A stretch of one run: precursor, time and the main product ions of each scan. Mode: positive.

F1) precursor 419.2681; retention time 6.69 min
[91.056(49) 92.060(59) 111.027(27) 123.093(32) 131.096(32) 132.083(44) 138.038(27) 143.086(40) 147.960(32) 169.984(30) 175.078(29) 185.105(41) 195.033(28) 199.123(148) 200.129(139) 201.133(42) 213.141(89) 237.157(42) 241.198(30) 250.156(107) 251.159(34) 256.125(35) 261.101(27) 269.199(41) 282.131(44) 284.145(28) 285.053(36) 285.120(27) 295.141(27) 295.281(27) 299.177(40) 312.080(27) 314.800(32) 327.211(99) 417.243(42) 419.269(999)]

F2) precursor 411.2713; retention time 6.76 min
[70.031(274) 88.865(283) 97.988(274) 102.059(279) 107.050(347) 115.057(287) 118.092(274) 123.967(317) 126.093(274) 137.066(279) 143.088(274) 161.103(283) 169.099(416) 173.017(274) 180.010(270) 199.058(313) 201.162(279) 207.134(283) 211.095(283) 227.137(287) 235.090(300) 243.069(291) 252.136(330) 255.115(313) 274.154(279) 286.101(279) 288.019(480) 290.688(382) 295.190(283) 296.108(283) 317.121(287) 327.891(279) 359.257(467) 373.235(274) 409.377(283) 411.273(999)]

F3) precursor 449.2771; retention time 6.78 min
[91.058(144) 96.879(88) 104.085(85) 107.085(90) 109.100(85) 110.070(78) 121.065(554) 131.085(130) 137.055(103) 143.083(92) 151.064(79) 151.108(77) 159.118(103) 169.102(139) 181.104(82) 183.119(126) 196.077(94) 200.135(108) 214.127(80) 225.105(78) 269.201(91) 313.205(134) 318.035(86) 318.110(87) 320.041(80) 321.166(91) 327.211(156) 341.226(153) 349.238(100) 350.896(82) 353.238(83) 379.303(195) 391.256(128) 398.241(81) 419.905(78) 449.280(999)]

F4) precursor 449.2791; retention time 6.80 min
[107.086(155) 121.065(480) 139.071(137) 143.085(255) 145.104(183) 161.096(143) 168.098(227) 168.973(141) 169.103(139) 171.942(167) 183.114(141) 198.126(161) 213.165(145) 215.065(141) 237.172(147) 243.153(163) 252.181(149) 254.205(155) 263.172(181) 287.206(231) 307.236(159) 307.277(143) 327.207(185) 341.246(169) 351.268(179) 353.219(169) 357.225(145) 359.030(141) 359.260(175) 362.057(191) 381.010(139) 391.234(139) 397.318(304) 415.313(141) 447.303(219) 449.279(999)]

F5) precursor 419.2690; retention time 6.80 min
[52.936(122) 95.999(120) 109.123(120) 121.098(186) 137.029(124) 142.946(141) 147.123(122) 149.128(171) 157.079(120) 161.138(163) 179.060(122) 181.102(133) 195.115(154) 196.116(165) 197.140(133) 199.126(207) 200.137(176) 241.176(154) 247.058(188) 252.180(137) 255.206(239) 268.184(131) 274.229(139) 280.061(146) 283.133(160) 313.207(248) 316.220(133) 324.001(158) 327.210(160) 344.182(120) 356.023(154) 403.323(148) 416.355(351) 417.169(143) 417.358(152) 419.267(999)]

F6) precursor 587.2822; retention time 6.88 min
[116.074(116) 132.104(164) 133.099(132) 138.066(116) 173.125(109) 175.157(129) 177.054(139) 180.068(127) 180.104(122) 181.089(109) 198.058(117) 202.082(109) 207.074(191) 207.180(137) 218.112(107) 225.105(121) 250.120(111) 256.154(109) 276.790(107) 278.198(131) 297.123(174) 299.139(956) 300.145(236) 302.162(107) 315.174(114) 323.032(114) 343.127(176) 381.980(139) 433.942(122) 455.240(154) 465.150(121) 496.352(137) 552.714(126) 568.248(179) 585.263(166) 587.285(999)]

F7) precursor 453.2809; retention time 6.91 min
[97.071(132) 101.025(118) 105.075(116) 131.071(129) 133.101(154) 136.048(125) 147.122(134) 159.118(130) 160.113(114) 170.096(138) 172.083(212) 187.143(134) 190.078(130) 224.172(127) 226.072(116) 237.033(114) 243.087(134) 257.119(149) 263.049(132) 265.048(121) 269.158(121) 271.123(130) 283.136(136) 295.151(120) 299.150(123) 301.137(161) 308.086(114) 314.211(178) 329.180(121) 349.232(140) 376.248(185) 391.244(160) 401.145(116) 409.204(130) 434.257(123) 451.266(999)]

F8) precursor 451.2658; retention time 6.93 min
[107.085(91) 121.069(95) 130.046(91) 131.087(122) 144.098(101) 145.103(130) 149.135(178) 156.121(97) 159.116(99) 188.077(105) 199.145(150) 213.161(115) 247.175(131) 249.141(99) 293.981(100) 295.152(93) 309.126(106) 309.255(141) 310.253(128) 313.207(107) 322.335(100) 337.249(138) 338.251(139) 341.217(130) 341.239(130) 349.232(153) 351.174(176) 358.085(105) 373.233(141) 374.258(110) 375.253(220) 386.163(105) 391.245(210) 420.206(93) 449.252(181) 451.264(999)]

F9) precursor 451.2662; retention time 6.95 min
[91.053(76) 95.088(84) 111.079(75) 119.084(76) 121.068(76) 121.109(76) 123.115(84) 131.975(87) 133.083(81) 135.117(85) 147.043(159) 157.101(95) 158.079(94) 165.035(84) 175.109(90) 177.053(133) 183.118(75) 210.169(105) 213.170(94) 225.074(77) 228.094(76) 233.159(129) 264.987(84) 295.156(179) 309.249(175) 322.710(75) 337.221(91) 349.239(131) 359.243(103) 369.219(81) 373.231(103) 391.241(239) 395.128(76) 407.332(81) 449.255(112) 451.264(999)]

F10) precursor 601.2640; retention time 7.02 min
[81.955(94) 143.090(84) 175.039(81) 192.111(80) 197.083(79) 227.082(91) 227.116(82) 231.133(94) 246.081(85) 255.146(119) 257.134(94) 260.143(86) 285.123(169) 291.146(81) 293.184(110) 297.125(140) 299.137(999) 300.146(209) 301.118(87) 301.148(186) 312.108(86) 343.169(113) 355.202(89) 360.221(79) 380.660(89) 389.177(87) 398.209(143) 418.207(86) 429.016(82) 435.197(95) 462.137(95) 465.973(90) 470.281(82) 558.284(97) 568.150(82) 599.281(94)]

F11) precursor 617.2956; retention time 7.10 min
[135.125(457) 148.076(999) 166.084(436) 189.082(393) 201.167(377) 208.059(351) 217.156(351) 229.148(356) 245.059(367) 253.194(351) 261.083(361) 273.151(425) 282.123(377) 301.157(462) 311.150(399) 313.152(351) 314.112(383) 329.094(372) 341.242(383) 355.128(356) 359.188(383) 389.085(356) 429.286(377) 464.218(404) 479.705(388) 481.518(388) 531.325(367) 539.983(457) 540.028(367) 556.393(404) 564.085(468) 593.411(404) 595.268(372) 607.992(372) 614.873(420) 615.172(887)]

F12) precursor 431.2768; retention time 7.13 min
[109.121(78) 110.076(64) 113.047(75) 116.132(79) 135.122(71) 147.115(87) 149.089(71) 165.126(63) 191.025(70) 191.143(65) 197.092(79) 205.014(67) 209.104(127) 209.932(63) 215.178(68) 217.118(69) 225.164(75) 231.094(119) 237.084(67) 240.103(81) 248.209(66) 259.172(65) 261.073(65) 262.112(78) 272.127(120) 299.098(65) 315.025(64) 315.664(83) 319.110(78) 329.122(64) 332.126(65) 336.112(75) 362.662(76) 368.186(65) 399.824(68) 431.275(999)]

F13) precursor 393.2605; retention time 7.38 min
[91.053(150) 97.994(119) 105.071(197) 106.074(122) 107.086(156) 108.090(122) 121.100(121) 135.115(145) 140.047(118) 145.100(274) 147.114(171) 149.130(126) 159.116(142) 173.128(147) 185.104(116) 187.159(198) 201.169(163) 211.147(168) 215.178(445) 216.178(219) 225.165(142) 243.176(158) 253.147(127) 255.209(139) 267.158(122) 281.163(116) 281.890(118) 309.261(153) 313.208(155) 327.267(396) 329.178(180) 333.240(396) 337.252(127) 355.257(266) 391.246(145) 393.263(999)]

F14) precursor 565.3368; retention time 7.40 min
[120.077(125) 122.097(294) 130.110(127) 148.079(147) 150.092(341) 161.131(129) 166.087(228) 180.104(170) 183.029(123) 203.134(132) 233.195(185) 242.100(140) 245.169(281) 247.177(232) 250.249(125) 253.188(132) 256.146(214) 265.178(130) 273.159(996) 274.163(183) 275.172(314) 281.093(129) 291.171(999) 292.171(299) 293.189(190) 307.200(129) 309.186(254) 315.174(136) 316.234(130) 317.086(123) 408.087(125) 440.255(236) 441.246(132) 450.655(149) 451.053(125) 505.722(134)]

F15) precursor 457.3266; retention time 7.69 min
[103.057(126) 112.153(124) 119.092(151) 129.103(124) 145.119(122) 163.147(199) 165.092(174) 167.176(134) 168.080(126) 180.122(145) 183.063(122) 187.147(145) 189.180(126) 191.179(140) 192.845(126) 201.168(163) 203.144(124) 210.083(130) 249.154(218) 267.211(350) 271.220(126) 293.167(124) 299.088(132) 303.065(153) 324.072(132) 326.212(163) 339.221(199) 366.172(140) 371.214(136) 375.304(149) 376.275(126) 395.287(145) 406.282(132) 415.284(203) 416.129(126) 457.329(999)]

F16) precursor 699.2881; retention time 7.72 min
[115.102(100) 138.036(140) 184.003(109) 205.057(100) 256.126(103) 287.045(96) 295.155(109) 297.115(108) 299.245(99) 300.080(96) 305.209(160) 306.209(116) 307.236(96) 309.195(105) 309.281(102) 328.951(100) 329.203(97) 413.258(137) 431.248(121) 432.185(97) 437.187(128) 479.241(103) 481.210(100) 498.175(110) 500.284(105) 520.242(97) 546.871(108) 562.262(246) 563.269(227) 563.392(135) 563.445(96) 564.262(206) 643.387(115) 677.586(102) 696.425(115) 699.286(999)]

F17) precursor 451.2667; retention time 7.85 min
[105.074(44) 109.104(65) 131.098(50) 133.099(58) 155.083(44) 163.148(59) 197.135(49) 199.145(50) 201.125(67) 213.164(80) 237.127(45) 241.200(47) 246.787(46) 309.257(44) 317.777(52) 319.243(45) 337.255(59) 339.262(76) 340.104(44) 349.233(54) 355.264(91) 356.251(52) 373.227(54) 373.270(46) 407.335(58) 409.333(45) 413.267(999) 413.336(54) 414.274(130) 417.240(51) 430.235(67) 431.269(51) 435.263(51) 437.254(44) 447.243(90) 451.267(180)]

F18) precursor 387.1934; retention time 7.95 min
[107.084(199) 119.084(261) 133.100(407) 145.101(588) 147.117(532) 159.113(329) 171.118(366) 175.013(826) 185.137(218) 189.123(191) 197.129(218) 199.148(179) 211.147(206) 213.160(323) 215.181(234) 227.048(456) 227.139(247) 227.184(269) 231.075(364) 235.173(199) 241.194(169) 275.067(275) 275.176(212) 276.063(197) 298.279(183) 309.259(401) 313.204(238) 325.251(999) 326.263(249) 331.133(602) 332.138(259) 337.256(230) 353.244(245) 355.260(454) 367.181(175) 372.265(206)]

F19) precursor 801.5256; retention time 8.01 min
[167.076(51) 213.084(35) 239.119(40) 256.100(35) 282.121(40) 291.126(34) 309.127(34) 339.155(35) 345.189(37) 381.219(35) 391.236(115) 403.419(36) 404.657(43) 405.393(34) 407.203(35) 409.176(62) 411.250(978) 411.318(61) 412.253(388) 412.977(45) 413.265(999) 414.271(246) 420.765(34) 432.261(49) 433.255(53) 434.270(36) 437.194(272) 453.212(37) 455.308(59) 499.733(36) 505.182(35) 516.164(34) 519.326(37) 578.860(36) 604.416(38) 652.342(53)]

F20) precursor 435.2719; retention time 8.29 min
[99.053(96) 119.085(118) 131.021(80) 133.106(120) 135.081(275) 165.104(109) 166.040(79) 173.130(81) 177.088(102) 178.209(75) 180.993(75) 181.102(89) 183.155(132) 199.143(247) 219.118(79) 219.931(81) 231.164(89) 265.154(98) 266.154(131) 295.091(99) 295.160(87) 296.855(75) 303.122(103) 309.164(81) 309.701(80) 331.216(79) 332.874(80) 333.237(161) 339.229(86) 359.253(109) 375.249(144) 376.250(93) 384.300(75) 407.321(84) 433.260(197) 435.268(999)]

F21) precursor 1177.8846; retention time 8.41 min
[135.117(16) 195.137(16) 196.137(15) 203.178(14) 215.180(33) 243.212(13) 321.257(12) 339.269(57) 340.271(30) 357.219(14) 357.280(999) 358.283(292) 359.284(33) 375.291(207) 376.292(40) 393.299(31) 767.580(23) 783.526(12) 785.514(21) 785.595(82) 786.601(61) 787.520(12) 787.596(16)]

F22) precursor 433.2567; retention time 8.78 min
[109.109(118) 119.089(312) 121.990(99) 129.074(102) 133.064(157) 135.079(112) 140.982(118) 152.193(107) 156.087(112) 157.119(102) 161.131(151) 165.096(151) 191.187(100) 199.146(100) 201.173(123) 213.177(125) 217.154(118) 218.084(104) 225.149(117) 249.156(146) 252.004(121) 265.150(102) 277.926(108) 303.121(152) 329.394(110) 331.225(180) 335.154(121) 357.239(223) 357.284(151) 373.227(249) 375.251(165) 401.226(134) 401.308(105) 406.159(105) 431.241(447) 433.256(999)]

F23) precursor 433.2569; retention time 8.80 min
[114.098(163) 121.102(180) 125.016(168) 131.003(186) 135.081(295) 136.934(160) 147.084(196) 147.142(165) 161.129(165) 162.922(231) 174.995(165) 209.119(175) 239.177(180) 245.044(180) 256.180(188) 273.126(175) 273.221(196) 277.109(170) 287.060(160) 293.154(191) 295.153(208) 317.205(229) 320.212(170) 324.660(198) 330.208(257) 331.220(333) 333.244(231) 355.228(239) 371.213(183) 373.236(313) 374.254(180) 384.120(165) 417.263(178) 421.157(193) 431.243(511) 433.252(999)]

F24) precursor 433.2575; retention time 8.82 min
[111.046(126) 111.077(127) 123.084(122) 131.083(156) 133.070(127) 135.080(230) 149.129(232) 159.118(282) 161.030(127) 161.134(278) 167.102(127) 174.992(133) 175.110(118) 180.937(135) 191.067(118) 201.165(131) 206.018(118) 226.994(146) 265.250(118) 302.098(162) 303.117(131) 330.214(154) 331.226(303) 333.233(150) 335.127(126) 342.330(127) 342.661(127) 355.214(131) 373.234(215) 387.213(145) 389.159(120) 391.169(158) 406.219(126) 406.255(146) 431.238(207) 433.258(999)]

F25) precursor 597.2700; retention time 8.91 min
[130.051(103) 145.064(101) 156.112(123) 158.075(105) 180.055(130) 201.061(135) 238.118(171) 261.145(117) 287.178(118) 313.198(103) 337.142(117) 342.035(132) 347.235(103) 350.249(105) 364.968(125) 365.154(140) 366.139(117) 375.129(103) 376.195(110) 404.190(122) 404.962(120) 413.899(103) 429.207(107) 448.233(112) 452.285(108) 463.173(107) 463.258(112) 471.298(115) 481.201(110) 509.264(127) 525.301(113) 531.332(105) 538.284(127) 553.283(999) 553.393(155) 554.285(666)]

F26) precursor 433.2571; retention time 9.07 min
[134.108(38) 135.094(41) 137.096(37) 137.849(45) 145.100(43) 146.978(37) 149.138(67) 152.981(42) 156.092(41) 165.092(38) 166.091(39) 167.120(39) 172.104(37) 175.152(40) 211.108(39) 219.080(39) 224.048(39) 229.059(44) 229.119(41) 255.223(41) 257.027(42) 259.104(47) 262.077(46) 267.172(39) 268.175(41) 273.142(63) 285.161(40) 331.225(39) 332.229(61) 355.221(84) 373.237(127) 400.900(42) 415.238(64) 416.292(39) 431.253(51) 433.255(999)]

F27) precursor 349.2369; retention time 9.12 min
[95.053(68) 102.968(64) 106.080(86) 119.090(64) 121.107(82) 132.960(81) 138.981(63) 146.990(64) 149.009(76) 150.072(66) 151.057(73) 158.995(63) 161.048(64) 168.096(66) 171.106(77) 177.139(79) 191.185(76) 193.114(67) 194.137(85) 199.050(63) 201.111(67) 203.067(79) 204.119(75) 213.094(70) 216.119(77) 218.924(65) 221.074(71) 234.120(68) 235.146(65) 237.116(75) 265.147(123) 270.233(73) 289.212(120) 311.191(154) 347.165(72) 349.236(999)]

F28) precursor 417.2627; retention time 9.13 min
[88.899(86) 95.087(74) 105.071(80) 106.080(87) 109.107(142) 119.086(127) 124.125(73) 125.018(72) 134.998(104) 143.085(79) 147.121(79) 149.136(79) 150.082(95) 150.924(88) 151.081(86) 155.089(89) 163.113(155) 164.099(74) 181.121(88) 201.165(82) 216.829(89) 221.100(81) 234.150(73) 253.141(73) 267.170(91) 269.120(82) 269.179(82) 315.225(142) 317.242(77) 327.223(81) 349.235(155) 357.247(104) 369.326(75) 387.216(73) 397.184(80) 417.263(999)]

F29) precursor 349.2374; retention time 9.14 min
[95.090(66) 98.977(114) 101.957(60) 121.068(52) 122.987(59) 128.995(52) 129.074(53) 130.079(60) 149.133(57) 150.069(50) 151.113(57) 155.088(60) 162.104(60) 165.097(146) 169.014(64) 171.088(52) 172.106(76) 181.116(53) 182.037(53) 192.107(66) 210.037(52) 213.105(59) 241.192(60) 243.135(75) 245.109(57) 247.143(51) 257.104(54) 258.090(58) 268.048(65) 285.238(78) 292.043(54) 294.200(64) 307.163(54) 331.107(51) 347.220(69) 349.234(999)]

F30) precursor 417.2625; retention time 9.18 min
[99.054(111) 103.050(123) 107.083(118) 109.999(125) 119.053(132) 119.084(127) 121.103(228) 123.044(111) 134.092(113) 145.057(122) 149.080(115) 156.990(118) 159.006(156) 161.104(186) 173.960(115) 188.935(113) 189.161(122) 231.140(111) 235.146(120) 235.213(115) 237.233(116) 249.185(118) 269.133(198) 273.974(125) 275.101(125) 299.041(113) 315.228(240) 320.270(115) 327.230(130) 331.226(115) 337.164(116) 347.206(111) 359.244(113) 370.366(111) 397.279(129) 417.264(999)]

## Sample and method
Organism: Homo sapiens
Instrument: maXis
Study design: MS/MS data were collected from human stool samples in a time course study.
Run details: method: maXis instrument, MS/MS; material: stool
Data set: Human Stool Study from Human Stool
Tags: Human, Time Course, Stool
